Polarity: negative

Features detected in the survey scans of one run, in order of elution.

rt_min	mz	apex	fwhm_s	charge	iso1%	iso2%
5.86	131.026	5.2e4	7	-	-	-
5.86	488.963	4.6e4	4	-	-	-
5.86	210.983	4.6e4	9	-	-	-
5.86	270.946	4.3e4	4	-	-	-
5.86	413.087	4.2e4	19	-	-	-
5.86	565.008	3.9e4	18	-	-	-
5.86	352.042	3.8e4	7	-	-	-
5.86	233.042	3.5e4	4	-	-	-
5.88	216.015	3.1e5	51	-	-	-
5.88	127.004	2.7e5	46	-	-	-
5.88	431.069	2.7e5	23	1	17	-
5.88	335.027	2.2e5	39	-	-	-
5.88	200.021	1.7e5	40	-	-	-
5.88	384.098	8.9e4	21	-	-	-
5.88	396.051	8.8e4	27	-	-	-
5.88	138.020	8.2e4	145	-	-	-
5.88	201.041	7.4e4	27	-	-	-
5.88	180.990	6.6e4	57	-	-	-
5.88	406.032	6.1e4	36	-	-	-
5.88	129.092	5.9e4	6	-	-	-
5.88	247.046	4.9e4	4	-	-	-
5.88	419.047	4.3e4	4	-	-	-
5.88	116.007	4.3e4	7	-	-	-
5.88	386.035	4.1e4	18	-	-	-
5.88	376.034	3.9e4	9	-	-	-
5.88	331.029	3.9e4	4	-	-	-
5.88	233.040	3.7e4	4	-	-	-
5.91	273.026	3.6e5	31	-	-	-
5.91	129.014	2.8e5	10	-	-	-
5.91	392.048	2.5e5	27	-	-	-
5.91	393.038	2.0e5	31	-	-	-
5.91	389.053	1.9e5	64	-	-	-
5.91	318.019	1.6e5	28	-	-	-
5.91	128.981	1.6e5	15	-	-	-
5.91	217.016	1.6e5	58	-	-	-
5.91	372.027	1.5e5	39	-	-	-
5.91	190.950	1.4e5	34	-	-	-
5.91	293.052	1.2e5	66	-	-	-
5.91	94.030	9.9e4	28	-	-	-
5.91	289.038	9.8e4	28	-	-	-
5.91	178.044	9.8e4	24	-	-	-
5.91	256.047	9.7e4	40	-	-	-
5.91	376.070	9.7e4	19	-	-	-
5.91	292.031	8.1e4	31	-	-	-
5.91	146.025	7.5e4	6	-	-	-
5.91	400.034	7.5e4	15	-	-	-
5.91	305.052	6.9e4	25	-	-	-
5.91	169.015	6.6e4	22	-	-	-
5.91	172.949	6.6e4	27	-	-	-
5.91	416.066	6.3e4	27	-	-	-
5.91	303.036	5.9e4	27	-	-	-
5.91	206.067	5.8e4	15	-	-	-
5.91	460.079	5.4e4	4	-	-	-
5.91	358.060	3.7e4	4	-	-	-
5.93	321.064	2.2e5	28	-	-	-
5.93	348.063	1.5e5	30	-	-	-
5.93	469.011	9.9e4	31	-	-	-
5.93	337.058	3.7e4	7	-	-	-
5.93	112.012	3.3e5	39	-	-	-
5.93	129.015	2.1e5	7	-	-	-
5.93	72.993	2.0e5	12	-	-	-
5.93	295.031	7.7e4	19	-	-	-
5.93	461.025	6.6e4	28	-	-	-
5.93	123.057	4.5e4	7	-	-	-
5.96	382.064	3.0e5	25	1	27	-
5.96	141.019	2.9e5	7	-	-	-
5.96	116.983	1.8e5	31	-	-	-
5.96	429.053	1.0e5	31	-	-	-
5.96	190.008	9.0e4	30	-	-	-
5.96	320.068	6.7e4	10	-	-	-
5.96	555.067	6.3e4	32	-	-	-
5.96	338.973	5.6e4	15	-	-	-
5.96	313.018	5.5e4	34	-	-	-
5.96	527.053	5.4e4	32	-	-	-
5.96	402.108	5.0e4	43	-	-	-
5.96	386.055	4.6e4	6	-	-	-
5.96	394.042	4.4e4	36	-	-	-
5.96	388.970	4.2e4	6	-	-	-
5.96	234.986	4.2e4	4	-	-	-
5.96	341.013	4.2e4	24	-	-	-
5.96	605.080	4.0e4	4	-	-	-
5.96	354.961	3.8e4	28	-	-	-
5.96	369.032	3.6e4	4	-	-	-
5.98	351.022	3.9e5	36	-	-	-
5.98	218.031	3.4e5	27	-	-	-
5.98	158.994	3.4e5	45	-	-	-
5.98	228.994	3.2e5	34	-	-	-
5.98	410.047	2.8e5	32	-	-	-
5.98	131.024	2.7e5	42	-	-	-
5.98	100.004	2.2e5	45	-	-	-
5.98	411.042	1.7e5	31	-	-	-
5.98	287.005	1.2e5	29	-	-	-
5.98	223.035	1.0e5	15	-	-	-
5.98	86.025	9.3e4	16	-	-	-
5.98	422.060	9.3e4	28	-	-	-
5.98	308.987	8.9e4	31	-	-	-
5.98	565.051	8.7e4	15	-	-	-
5.98	245.031	8.4e4	21	-	-	-
5.98	403.062	8.0e4	12	-	-	-
5.98	512.090	7.7e4	28	-	-	-
5.98	194.991	7.3e4	10	-	-	-
5.98	367.070	6.6e4	8	-	-	-
5.98	394.068	6.5e4	16	-	-	-
5.98	84.017	6.4e4	15	-	-	-
5.98	459.026	5.5e4	51	-	-	-
5.98	377.018	5.4e4	30	-	-	-
5.98	417.047	4.8e4	28	-	-	-
5.98	137.025	4.8e4	21	-	-	-
5.98	163.080	4.8e4	13	-	-	-
5.98	103.999	4.7e4	7	-	-	-
5.98	333.011	4.0e4	25	-	-	-
5.98	319.021	3.7e4	27	-	-	-
5.98	425.039	3.6e4	19	-	-	-
5.98	322.068	3.4e4	7	-	-	-
6.01	88.988	3.1e5	37	-	-	-
6.01	369.008	2.1e5	31	-	-	-
6.01	385.052	1.9e5	28	-	-	-
6.01	381.079	1.8e5	24	1	15	-
6.01	149.034	1.1e5	16	-	-	-
6.01	487.021	1.0e5	27	1	30	-
6.01	226.013	8.2e4	6	-	-	-
6.01	179.020	8.1e4	15	-	-	-
6.01	322.051	6.7e4	15	-	-	-
6.01	204.086	6.3e4	9	-	-	-
6.01	346.043	6.1e4	23	1	32	-
6.01	174.017	5.9e4	24	-	-	-
6.01	259.010	5.0e4	25	-	-	-
6.01	435.959	4.7e4	15	-	-	-
6.01	346.031	4.7e4	7	-	-	-
6.01	282.019	4.2e4	7	-	-	-
6.01	468.014	4.0e4	13	-	-	-
6.01	417.060	3.8e4	28	-	-	-
6.03	124.988	3.7e5	33	-	-	-
6.03	118.015	3.0e5	31	-	-	-
6.03	349.031	1.6e5	19	-	-	-
6.03	313.005	7.8e4	39	-	-	-
6.03	152.036	6.5e4	75	-	-	-
6.03	325.018	5.2e4	41	-	-	-
6.03	208.047	5.2e4	10	-	-	-
6.03	453.051	3.8e4	25	-	-	-
6.03	505.031	3.4e4	6	-	-	-
6.06	321.047	3.6e5	31	-	-	-
6.06	203.083	3.4e5	30	-	-	-
6.06	281.015	2.6e5	29	-	-	-
6.06	129.015	2.5e5	15	-	-	-
6.06	73.030	2.3e5	28	-	-	-
6.06	390.073	1.6e5	39	-	-	-
6.06	583.061	1.5e5	19	-	-	-
6.06	418.044	1.4e5	28	-	-	-
6.06	275.041	1.3e5	27	-	-	-
6.06	237.026	1.0e5	23	-	-	-
6.06	162.041	1.0e5	34	-	-	-
6.06	382.036	8.4e4	27	-	-	-
6.06	398.059	7.4e4	61	-	-	-
6.06	95.980	6.2e4	6	-	-	-
6.06	147.023	6.0e4	6	-	-	-
6.06	156.030	6.0e4	27	-	-	-
6.06	410.059	6.0e4	19	-	-	-
6.06	72.017	5.8e4	9	-	-	-
6.06	233.043	5.4e4	9	-	-	-
6.06	539.053	5.4e4	17	-	-	-
6.06	535.039	4.0e4	4	-	-	-
6.06	412.046	3.6e4	6	-	-	-
6.06	564.054	3.6e4	6	-	-	-
6.06	234.043	3.5e4	7	-	-	-
6.08	419.069	3.1e5	31	1	17	-
6.08	281.028	5.6e4	39	-	-	-
6.08	191.011	2.7e5	19	-	-	-
6.08	208.986	1.6e5	51	-	-	-
6.08	319.031	1.5e5	48	-	-	-
6.08	207.015	1.4e5	42	-	-	-
6.08	250.057	1.3e5	15	-	-	-
6.08	154.015	1.1e5	71	-	-	-
6.08	399.043	9.7e4	32	-	-	-
6.08	214.120	9.3e4	24	-	-	-
6.08	336.034	9.2e4	15	-	-	-
6.08	352.025	7.6e4	6	-	-	-
6.08	146.025	5.5e4	7	-	-	-
6.08	131.026	5.2e4	7	-	-	-
6.08	384.982	4.1e4	4	-	-	-
6.08	372.038	4.0e4	9	-	-	-
6.08	274.029	4.0e4	10	-	-	-
6.10	557.065	1.3e5	22	1	40	-
6.11	148.034	4.8e5	43	-	-	-
6.11	154.058	4.5e5	27	-	-	-
6.11	191.012	2.2e5	25	-	-	-
6.11	141.019	1.9e5	7	-	-	-
6.11	129.058	1.5e5	28	-	-	-
6.11	191.090	1.3e5	19	-	-	-
6.11	163.018	9.5e4	12	-	-	-
6.11	176.020	6.8e4	7	-	-	-
6.11	400.074	6.7e4	16	-	-	-
6.11	404.065	4.9e4	25	-	-	-
6.11	233.008	3.6e4	16	-	-	-
6.13	426.057	5.7e4	28	-	-	-
6.13	103.004	4.8e5	35	-	-	-
6.13	251.018	6.9e4	36	-	-	-
6.13	443.014	6.6e4	12	-	-	-
6.13	683.115	5.5e4	18	-	-	-
6.13	100.986	5.3e4	66	-	-	-
6.13	205.036	5.2e4	15	-	-	-
6.13	575.076	3.9e4	21	1	48	-
6.13	274.057	3.8e4	4	-	-	-
6.13	340.108	3.7e4	4	-	-	-
6.16	129.024	1.8e5	22	-	-	-
6.16	374.026	8.5e4	33	-	-	-
6.16	484.095	6.7e4	20	-	-	-
6.16	537.054	6.7e4	11	-	-	-
6.16	231.051	5.1e4	4	-	-	-
6.16	441.016	4.7e4	21	-	-	-
6.16	370.012	4.0e4	4	-	-	-
6.16	206.067	3.8e4	25	-	-	-
6.16	250.987	3.4e4	7	-	-	-
6.18	148.044	2.5e5	27	-	-	-
6.18	201.088	2.1e5	15	-	-	-
6.18	129.025	1.5e5	6	-	-	-
6.18	423.040	1.1e5	39	-	-	-
6.18	142.993	5.9e4	6	-	-	-
6.18	233.019	5.1e4	10	-	-	-
6.18	157.051	3.5e4	6	-	-	-
6.21	364.042	4.1e5	84	-	-	-
6.21	128.981	1.3e5	21	-	-	-
6.21	387.019	1.1e5	36	-	-	-
6.21	185.112	5.4e4	12	-	-	-
6.21	189.041	5.0e4	15	-	-	-
6.21	188.021	4.9e4	22	-	-	-
6.21	368.047	4.6e4	6	-	-	-
6.21	305.033	4.5e4	13	-	-	-
6.21	405.061	4.5e4	18	-	-	-
6.21	171.067	3.7e4	7	-	-	-
6.22	373.063	2.8e5	74	-	-	-
6.23	188.029	4.8e4	12	-	-	-
6.25	441.070	3.5e4	12	-	-	-
6.25	405.030	1.1e5	69	-	-	-
6.25	141.019	1.1e5	6	-	-	-
6.25	163.080	6.2e4	13	-	-	-
6.25	90.028	5.0e4	39	-	-	-
6.25	307.031	3.4e4	3	-	-	-
6.28	599.020	3.6e5	4	-	-	-
6.28	427.054	3.2e5	21	1	18	-
6.28	407.028	2.3e5	40	-	-	-
6.28	380.052	2.3e5	48	-	-	-
6.28	426.070	1.6e5	5	1	23	-
6.28	191.030	1.5e5	12	-	-	-
6.28	375.038	1.4e5	6	-	-	-
6.28	425.004	1.3e5	5	-	-	-
6.28	302.052	1.2e5	4	-	-	-
6.28	397.044	1.1e5	7	-	-	-
6.28	176.028	1.1e5	7	-	-	-
6.28	320.063	1.1e5	3	-	-	-
6.28	397.009	9.1e4	20	-	-	-
6.28	163.032	9.0e4	9	-	-	-
6.28	118.999	7.1e4	31	-	-	-
6.28	274.057	6.5e4	6	-	-	-
6.28	304.068	6.4e4	6	-	-	-
6.28	425.074	5.9e4	13	-	-	-
6.28	424.054	5.5e4	29	-	-	-
6.28	292.068	4.9e4	21	-	-	-
6.28	464.086	4.2e4	7	-	-	-
6.28	273.073	4.1e4	6	-	-	-
6.28	185.155	3.9e4	6	-	-	-
6.28	388.069	3.6e4	4	-	-	-
6.30	86.025	5.9e4	24	-	-	-
6.30	114.936	5.5e4	27	-	-	-
6.33	261.043	1.1e5	39	-	-	-
6.33	163.018	1.1e5	17	-	-	-
6.33	343.029	8.3e4	32	-	-	-
6.33	162.970	7.0e4	58	-	-	-
6.33	191.092	6.7e4	11	-	-	-
6.33	179.020	5.0e4	15	-	-	-
6.33	391.054	3.9e4	21	-	-	-
6.33	213.186	3.7e4	9	-	-	-
6.33	293.069	3.7e4	4	-	-	-
6.33	453.090	3.7e4	4	-	-	-
6.35	160.062	5.4e4	14	-	-	-
6.35	191.032	5.4e4	15	-	-	-
6.35	142.051	4.1e4	17	-	-	-
6.38	378.049	1.2e5	36	-	-	-
6.38	129.058	7.8e4	6	-	-	-
6.38	359.024	7.4e4	51	-	-	-
6.38	178.051	5.5e4	12	-	-	-
6.38	218.104	4.2e4	20	-	-	-
6.40	129.015	1.2e5	17	-	-	-
6.40	174.041	3.8e4	8	-	-	-
6.40	130.051	3.7e4	8	-	-	-
6.40	102.028	3.5e4	6	-	-	-
6.43	362.054	3.8e5	93	-	-	-
6.43	361.058	1.1e5	71	-	-	-
6.43	163.032	8.6e4	8	-	-	-
6.43	291.053	6.6e4	30	-	-	-
6.43	154.088	4.9e4	12	-	-	-
6.43	179.057	4.6e4	8	-	-	-
6.43	185.112	4.3e4	6	-	-	-
6.43	331.029	3.6e4	32	-	-	-
6.45	451.012	3.9e4	12	-	-	-
6.48	129.059	5.2e4	8	-	-	-
6.48	129.026	4.0e4	6	-	-	-
6.48	122.025	3.7e4	12	-	-	-
6.50	191.029	9.3e4	8	-	-	-
6.50	112.004	6.2e4	18	-	-	-
6.50	243.013	3.4e4	6	-	-	-
6.53	164.072	4.7e4	23	-	-	-
6.53	209.067	3.5e4	8	-	-	-
6.56	379.059	6.7e4	35	-	-	-
6.56	191.089	6.5e4	14	-	-	-
6.56	128.981	6.5e4	20	-	-	-
6.56	207.034	4.8e4	39	-	-	-
6.56	130.051	3.9e4	15	-	-	-
6.56	160.062	3.8e4	18	-	-	-
6.58	163.018	1.1e5	14	-	-	-
6.58	129.015	9.5e4	21	-	-	-
6.58	169.099	5.8e4	63	-	-	-
6.58	208.047	4.9e4	17	-	-	-
6.58	205.036	4.9e4	44	-	-	-
6.58	83.025	3.5e4	17	-	-	-
6.61	129.030	5.4e4	48	-	-	-
6.61	363.057	5.3e4	53	-	-	-
6.61	465.051	4.8e4	18	-	-	-
6.63	129.016	7.7e4	11	-	-	-
6.66	129.059	5.6e4	8	-	-	-
6.66	171.067	4.0e4	14	-	-	-
6.66	352.058	3.6e4	6	-	-	-
6.68	165.029	2.2e5	81	-	-	-
6.68	334.059	2.0e5	23	1	16	-
6.68	191.029	8.2e4	6	-	-	-
6.68	163.080	7.1e4	5	-	-	-
6.68	377.035	6.2e4	53	-	-	-
6.68	266.999	6.1e4	29	-	-	-
6.68	125.900	4.9e4	14	-	-	-
6.68	96.009	4.8e4	36	-	-	-
6.68	88.012	4.6e4	20	-	-	-
6.68	237.026	4.3e4	8	-	-	-
6.68	621.077	3.7e4	23	-	-	-
6.68	371.975	3.5e4	12	-	-	-
6.70	351.038	3.2e5	46	-	-	-
6.70	369.013	7.9e4	9	1	21	-
6.70	350.042	7.8e4	29	-	-	-
6.71	380.065	2.8e5	59	1	13	-
6.71	72.993	1.4e5	35	-	-	-
6.71	163.032	1.1e5	9	-	-	-
6.71	317.033	1.1e5	71	-	-	-
6.71	129.024	7.5e4	15	-	-	-
6.71	333.063	5.4e4	28	-	-	-
6.71	112.004	4.3e4	18	-	-	-
6.71	179.020	4.2e4	27	-	-	-
6.73	159.015	5.1e4	39	-	-	-
6.73	328.061	4.3e4	31	-	-	-
6.73	191.092	3.9e4	12	-	-	-
6.76	336.047	2.1e5	59	-	-	-
6.76	163.018	1.1e5	12	-	-	-
6.76	379.069	8.0e4	28	-	-	-
6.76	189.022	5.3e4	17	-	-	-
6.76	129.059	4.1e4	15	-	-	-
6.78	191.029	6.0e4	9	-	-	-
6.78	128.981	5.6e4	15	-	-	-
6.80	306.052	1.6e5	52	-	-	-
6.81	375.038	5.5e4	4	-	-	-
6.81	274.057	5.4e4	3	-	-	-
6.81	332.063	4.6e4	3	-	-	-
6.81	174.041	4.1e4	9	-	-	-
6.81	374.067	3.8e4	63	-	-	-
6.81	358.016	3.5e4	41	-	-	-
6.83	591.064	5.3e4	36	-	-	-
6.83	148.044	3.8e4	11	-	-	-
6.86	181.012	8.9e4	72	-	-	-
6.86	129.025	7.6e4	18	-	-	-
6.86	129.015	7.0e4	21	-	-	-
6.86	163.082	6.2e4	15	-	-	-
6.88	71.014	3.5e5	6	-	-	-
6.88	155.002	1.8e5	96	-	-	-
6.88	134.046	1.2e5	26	-	-	-
6.88	163.019	1.2e5	15	-	-	-
6.88	179.057	3.5e4	36	-	-	-
6.88	208.047	3.5e4	15	-	-	-
6.90	306.064	2.1e5	21	-	-	-
6.91	191.011	7.7e4	12	-	-	-
6.91	162.970	7.0e4	18	-	-	-
6.91	315.034	5.4e4	59	-	-	-
6.91	369.009	4.7e4	11	-	-	-
6.91	173.002	4.6e4	12	-	-	-
6.91	213.186	4.3e4	26	-	-	-
6.91	211.023	4.3e4	24	-	-	-
6.93	623.092	6.8e4	47	1	35	-
6.93	344.056	5.9e4	22	-	-	-
6.93	137.034	4.0e4	14	-	-	-
6.93	355.075	3.5e4	65	-	-	-
6.96	255.013	7.4e4	48	-	-	-
6.96	202.027	5.1e4	15	-	-	-
6.96	233.155	4.8e4	25	-	-	-
6.96	255.000	4.4e4	20	-	-	-
6.96	112.999	4.3e4	6	-	-	-
6.98	354.069	8.5e4	56	-	-	-
6.98	343.053	4.0e5	36	-	-	-
6.98	357.057	1.8e5	72	1	17	-
6.98	325.042	1.0e5	37	1	18	-
6.98	191.013	5.3e4	9	-	-	-
6.98	777.102	3.4e4	26	-	-	-
7.01	308.052	8.0e4	29	-	-	-
7.01	809.128	6.2e4	33	-	-	-
7.01	147.947	6.0e4	41	-	-	-
